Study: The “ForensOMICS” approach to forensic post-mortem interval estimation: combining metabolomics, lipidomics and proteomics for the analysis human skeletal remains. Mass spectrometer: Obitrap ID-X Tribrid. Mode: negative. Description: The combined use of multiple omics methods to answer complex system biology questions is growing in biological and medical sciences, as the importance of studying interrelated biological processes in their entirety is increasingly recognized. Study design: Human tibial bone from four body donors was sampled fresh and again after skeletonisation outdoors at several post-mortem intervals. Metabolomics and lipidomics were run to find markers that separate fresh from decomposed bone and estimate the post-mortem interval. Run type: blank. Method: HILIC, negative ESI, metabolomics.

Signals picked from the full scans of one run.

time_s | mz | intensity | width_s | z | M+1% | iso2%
526 | 130.958 | 1.2e4 | 4 | - | - | -
526 | 254.906 | 8.4e3 | 6 | - | - | -
526 | 620.845 | 8.4e3 | 6 | - | - | -
526 | 229.144 | 8.0e3 | 5 | - | - | -
526 | 123.902 | 4.1e4 | 9 | - | - | -
527 | 514.325 | 3.0e4 | 8 | - | - | -
527 | 460.882 | 1.0e4 | 8 | - | - | -
527 | 378.084 | 8.5e3 | 10 | - | - | -
527 | 372.914 | 8.4e3 | 8 | - | - | -
527 | 149.937 | 1.5e4 | 33 | - | - | -
528 | 417.899 | 1.4e4 | 8 | - | - | -
528 | 119.035 | 1.7e4 | 16 | - | - | -
528 | 245.947 | 8.9e3 | 4 | - | - | -
528 | 178.977 | 3.4e4 | 114 | - | - | -
528 | 506.874 | 8.0e3 | 4 | - | - | -
528 | 604.872 | 7.3e3 | 8 | - | - | -
529 | 116.929 | 3.2e4 | 1 | - | - | -
529 | 536.884 | 1.7e4 | 8 | - | - | -
529 | 112.981 | 1.3e4 | 6 | - | - | -
529 | 121.030 | 1.2e4 | 7 | - | - | -
530 | 144.924 | 5.2e4 | 23 | - | - | -
530 | 396.891 | 2.0e4 | 25 | - | - | -
531 | 116.929 | 3.9e4 | 4 | - | - | -
531 | 190.949 | 7.3e3 | 31 | - | - | -
531 | 115.921 | 6.5e4 | 3 | - | - | -
532 | 144.923 | 4.5e4 | 2 | - | - | -
532 | 112.999 | 1.6e4 | 4 | - | - | -
533 | 128.035 | 4.0e4 | 2 | - | - | -
533 | 115.921 | 6.4e4 | 3 | - | - | -
533 | 328.904 | 2.3e4 | 25 | - | - | -
533 | 261.914 | 3.0e4 | 25 | - | - | -
533 | 132.923 | 2.3e4 | 17 | - | - | -
533 | 158.991 | 9.3e3 | 22 | - | - | -
534 | 116.929 | 3.6e4 | 1 | - | - | -
534 | 173.408 | 1.2e4 | 6 | - | - | -
534 | 147.963 | 7.9e3 | 11 | - | - | -
534 | 247.960 | 1.5e4 | 33 | - | - | -
534 | 331.997 | 1.6e4 | 4 | - | - | -
534 | 467.972 | 9.2e3 | 4 | - | - | -
535 | 264.010 | 1.5e4 | 4 | - | - | -
535 | 115.921 | 6.1e4 | 2 | - | - | -
535 | 196.023 | 3.5e4 | 4 | 1 | 8 | -
535 | 213.013 | 2.1e4 | 4 | - | - | -
535 | 399.985 | 1.1e4 | 4 | - | - | -
535 | 200.953 | 9.2e3 | 20 | - | - | -
535 | 398.887 | 8.2e3 | 20 | - | - | -
535 | 364.928 | 7.2e3 | 19 | - | - | -
536 | 134.865 | 1.4e4 | 19 | - | - | -
536 | 158.979 | 8.1e3 | 19 | - | - | -
537 | 238.932 | 2.0e4 | 15 | - | - | -
537 | 465.876 | 1.4e4 | 25 | - | - | -
537 | 144.924 | 5.3e4 | 9 | - | - | -
537 | 144.992 | 2.2e4 | 61 | - | - | -
537 | 119.035 | 1.5e4 | 3 | - | - | -
537 | 314.930 | 1.1e4 | 22 | - | - | -
537 | 464.878 | 1.0e4 | 23 | - | - | -
538 | 112.990 | 1.9e4 | 7 | - | - | -
538 | 329.901 | 3.3e4 | 24 | - | - | -
538 | 116.929 | 3.9e4 | 5 | - | - | -
538 | 286.912 | 1.5e4 | 22 | - | - | -
539 | 411.905 | 9.2e3 | 11 | - | - | -
539 | 194.906 | 1.7e4 | 19 | - | - | -
539 | 378.918 | 1.4e4 | 23 | - | - | -
539 | 178.843 | 8.5e3 | 9 | - | - | -
539 | 100.934 | 2.3e4 | 21 | - | - | -
539 | 121.030 | 1.0e4 | 3 | - | - | -
540 | 398.025 | 1.0e4 | 15 | - | - | -
540 | 112.981 | 1.3e4 | 2 | - | - | -
540 | 233.924 | 7.9e3 | 25 | - | - | -
540 | 397.889 | 3.7e4 | 25 | - | - | -
540 | 256.961 | 2.3e4 | 60 | - | - | -
540 | 310.931 | 1.5e4 | 24 | - | - | -
540 | 302.966 | 7.4e3 | 2 | - | - | -
541 | 126.031 | 8.7e3 | 63 | - | - | -
541 | 446.906 | 1.2e4 | 19 | - | - | -
541 | 119.947 | 1.2e4 | 11 | - | - | -
542 | 360.879 | 7.9e3 | 8 | - | - | -
542 | 242.943 | 2.0e4 | 25 | - | - | -
542 | 113.000 | 1.8e4 | 1 | - | - | -
543 | 173.406 | 1.1e4 | 20 | - | - | -
543 | 526.856 | 9.1e3 | 20 | - | - | -
543 | 328.959 | 9.1e3 | 16 | - | - | -
543 | 146.973 | 7.9e3 | 8 | - | - | -
543 | 132.868 | 2.0e4 | 10 | - | - | -
543 | 504.874 | 1.5e4 | 21 | - | - | -
544 | 112.988 | 2.8e4 | 2 | - | - | -
544 | 250.981 | 2.3e4 | 24 | - | - | -
544 | 279.997 | 1.1e4 | 22 | - | - | -
544 | 237.951 | 8.3e3 | 7 | - | - | -
544 | 288.909 | 7.8e3 | 13 | - | - | -
544 | 356.977 | 7.6e3 | 11 | - | - | -
544 | 212.979 | 6.6e4 | 132 | - | - | -
544 | 292.891 | 8.3e3 | 9 | - | - | -
544 | 354.938 | 8.3e3 | 11 | - | - | -
544 | 174.956 | 4.1e4 | 41 | - | - | -
544 | 119.035 | 1.5e4 | 6 | - | - | -
544 | 210.932 | 1.5e4 | 22 | - | - | -
544 | 338.988 | 9.3e3 | 12 | - | - | -
545 | 208.935 | 3.3e4 | 23 | - | - | -
545 | 148.970 | 1.4e4 | 25 | - | - | -
545 | 154.947 | 1.3e4 | 7 | - | - | -
545 | 113.989 | 5.1e4 | 27 | - | - | -
545 | 112.981 | 1.3e4 | 2 | - | - | -
546 | 398.902 | 7.5e3 | 20 | - | - | -
546 | 168.989 | 5.9e4 | 163 | - | - | -
546 | 313.931 | 2.8e4 | 22 | - | - | -
546 | 112.999 | 1.6e4 | 6 | - | - | -
546 | 308.933 | 1.8e4 | 23 | - | - | -
546 | 173.409 | 1.1e4 | 4 | - | - | -
547 | 355.978 | 2.1e4 | 23 | - | - | -
547 | 116.929 | 4.3e4 | 12 | - | - | -
547 | 286.951 | 3.7e4 | 24 | - | - | -
547 | 300.912 | 2.3e4 | 25 | - | - | -
547 | 163.986 | 2.1e4 | 101 | - | - | -
547 | 376.920 | 2.9e4 | 23 | - | - | -
547 | 368.899 | 1.7e4 | 22 | - | - | -
547 | 296.941 | 1.5e4 | 27 | - | - | -
547 | 242.052 | 8.5e3 | 8 | - | - | -
548 | 178.051 | 1.6e4 | 91 | - | - | -
548 | 410.907 | 7.8e3 | 23 | - | - | -
548 | 279.000 | 1.4e4 | 20 | - | - | -
548 | 458.869 | 1.2e4 | 10 | - | - | -
549 | 236.953 | 4.9e4 | 22 | - | - | -
549 | 112.988 | 3.1e4 | 1 | - | - | -
549 | 436.887 | 1.8e4 | 21 | - | - | -
549 | 219.963 | 1.2e4 | 39 | - | - | -
549 | 232.925 | 4.2e4 | 27 | - | - | -
549 | 278.930 | 2.4e4 | 27 | - | - | -
549 | 310.902 | 2.0e4 | 24 | - | - | -
549 | 173.957 | 1.4e4 | 23 | - | - | -
549 | 252.979 | 9.4e3 | 17 | - | - | -
550 | 444.908 | 1.9e4 | 21 | - | - | -
550 | 137.024 | 1.9e4 | 24 | - | - | -
550 | 512.895 | 1.3e4 | 8 | - | - | -
550 | 370.869 | 8.4e3 | 4 | - | - | -
550 | 115.921 | 6.5e4 | 6 | - | - | -
550 | 318.980 | 2.5e4 | 63 | - | - | -
550 | 112.999 | 1.7e4 | 4 | - | - | -
551 | 304.115 | 1.5e4 | 2 | - | - | -
551 | 601.853 | 9.7e3 | 6 | - | - | -
551 | 642.849 | 8.9e3 | 2 | - | - | -
551 | 515.328 | 8.8e3 | 3 | - | - | -
551 | 575.877 | 8.2e3 | 3 | - | - | -
551 | 113.989 | 5.9e4 | 6 | - | - | -
551 | 444.891 | 8.1e3 | 10 | - | - | -
551 | 265.951 | 3.6e4 | 40 | - | - | -
551 | 536.884 | 1.7e4 | 8 | - | - | -
551 | 244.985 | 1.1e4 | 15 | - | - | -
551 | 308.916 | 9.5e3 | 15 | - | - | -
552 | 306.919 | 3.1e4 | 21 | - | - | -
552 | 546.882 | 1.1e4 | 8 | - | - | -
552 | 287.125 | 1.0e4 | 9 | - | - | -
552 | 533.864 | 9.3e3 | 24 | - | - | -
552 | 646.857 | 1.5e4 | 6 | - | - | -
552 | 194.989 | 1.4e4 | 36 | - | - | -
552 | 483.929 | 9.6e3 | 10 | - | - | -
552 | 686.835 | 7.3e3 | 6 | - | - | -
552 | 249.964 | 3.6e4 | 9 | - | - | -
552 | 128.035 | 2.5e4 | 6 | - | - | -
552 | 738.840 | 1.0e4 | 6 | - | - | -
553 | 112.988 | 3.3e4 | 8 | - | - | -
553 | 127.001 | 2.1e4 | 9 | - | - | -
553 | 741.863 | 1.4e4 | 6 | - | - | -
553 | 670.851 | 1.0e4 | 7 | - | - | -
553 | 581.376 | 9.6e3 | 3 | - | - | -
553 | 564.937 | 9.2e3 | 8 | - | - | -
553 | 657.386 | 8.3e3 | 3 | - | - | -
553 | 752.904 | 7.3e3 | 4 | - | - | -
553 | 670.902 | 5.7e4 | 5 | - | - | -
553 | 806.877 | 3.3e4 | 4 | - | - | -
553 | 928.835 | 2.8e4 | 4 | - | - | -
553 | 690.879 | 2.5e4 | 3 | - | - | -
553 | 578.869 | 2.0e4 | 6 | - | - | -
553 | 606.872 | 2.0e4 | 4 | - | - | -
553 | 673.875 | 1.9e4 | 6 | - | - | -
553 | 616.929 | 1.9e4 | 4 | - | - | -
553 | 114.990 | 1.7e4 | 19 | - | - | -
553 | 538.885 | 1.6e4 | 5 | 2 | 35 | -
553 | 592.883 | 1.2e4 | 3 | - | - | -
553 | 714.844 | 1.2e4 | 5 | - | - | -
553 | 629.900 | 1.1e4 | 2 | - | - | -
553 | 636.856 | 1.0e4 | 4 | - | - | -
553 | 826.854 | 8.2e3 | 3 | - | - | -
553 | 215.129 | 7.9e3 | 7 | - | - | -
553 | 113.989 | 6.0e4 | 25 | - | - | -
553 | 762.850 | 5.1e4 | 6 | - | - | -
553 | 860.848 | 4.7e4 | 4 | 1 | 22 | -
553 | 262.976 | 4.5e4 | 10 | - | - | -
553 | 758.866 | 1.6e4 | 3 | - | - | -
553 | 640.865 | 1.6e4 | 4 | - | - | -
553 | 604.872 | 1.5e4 | 6 | - | - | -
553 | 675.873 | 1.4e4 | 3 | - | - | -
553 | 942.851 | 1.4e4 | 3 | - | - | -
553 | 731.881 | 1.4e4 | 2 | - | - | -
553 | 742.848 | 1.3e4 | 3 | 1 | 72 | -
553 | 496.949 | 1.1e4 | 9 | - | - | -
553 | 665.380 | 9.5e3 | 2 | - | - | -
553 | 765.875 | 9.1e3 | 2 | - | - | -
553 | 647.847 | 7.8e3 | 5 | - | - | -
553 | 615.369 | 7.6e3 | 5 | 2 | 74 | -
